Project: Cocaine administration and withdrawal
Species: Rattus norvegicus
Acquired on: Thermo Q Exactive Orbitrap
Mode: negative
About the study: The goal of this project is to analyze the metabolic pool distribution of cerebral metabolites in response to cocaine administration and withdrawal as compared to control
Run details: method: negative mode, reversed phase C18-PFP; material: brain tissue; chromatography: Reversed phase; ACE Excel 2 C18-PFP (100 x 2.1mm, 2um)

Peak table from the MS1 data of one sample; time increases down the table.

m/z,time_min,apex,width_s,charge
130.1,0.83,7.0e3,2,-
146.1,0.83,6.7e3,3,-
839.2,0.83,6.0e3,3,1
691.1,0.83,5.7e3,4,-
85.0,0.83,5.4e3,3,-
845.0,0.84,8.5e3,3,-
760.2,0.84,6.9e3,3,-
383.2,0.85,1.4e4,3,1
549.0,0.85,1.1e4,3,1
705.1,0.85,6.9e3,3,-
892.8,0.86,2.0e4,2,1
601.2,0.86,2.0e4,5,-
700.1,0.86,1.5e4,2,1
194.1,0.86,7.4e3,5,-
165.1,0.86,6.0e3,3,-
292.1,0.87,1.3e4,2,1
390.1,0.87,1.2e4,4,1
238.0,0.87,1.0e4,2,-
620.0,0.87,9.8e3,3,1
125.0,0.87,6.6e3,2,-
321.1,0.87,5.3e3,2,-
325.2,0.88,6.9e3,3,-
756.1,0.88,5.5e3,2,-
236.1,0.89,1.4e4,3,-
215.1,0.89,1.0e4,2,-
206.0,0.90,1.4e4,2,1
808.2,0.90,5.6e3,2,1
359.2,0.90,1.8e4,2,1
276.1,0.90,1.1e4,4,1
455.8,0.91,2.0e4,2,1
246.1,0.91,1.9e4,2,1
245.1,0.91,7.1e3,2,-
647.0,0.91,5.2e3,2,-
387.0,0.92,1.7e4,2,1
108.0,0.92,1.2e4,2,1
249.1,0.92,5.6e3,2,-
172.1,0.93,2.5e4,2,-
262.0,0.93,2.3e4,2,1
413.9,0.93,1.3e4,2,-
302.9,0.93,9.7e3,2,-
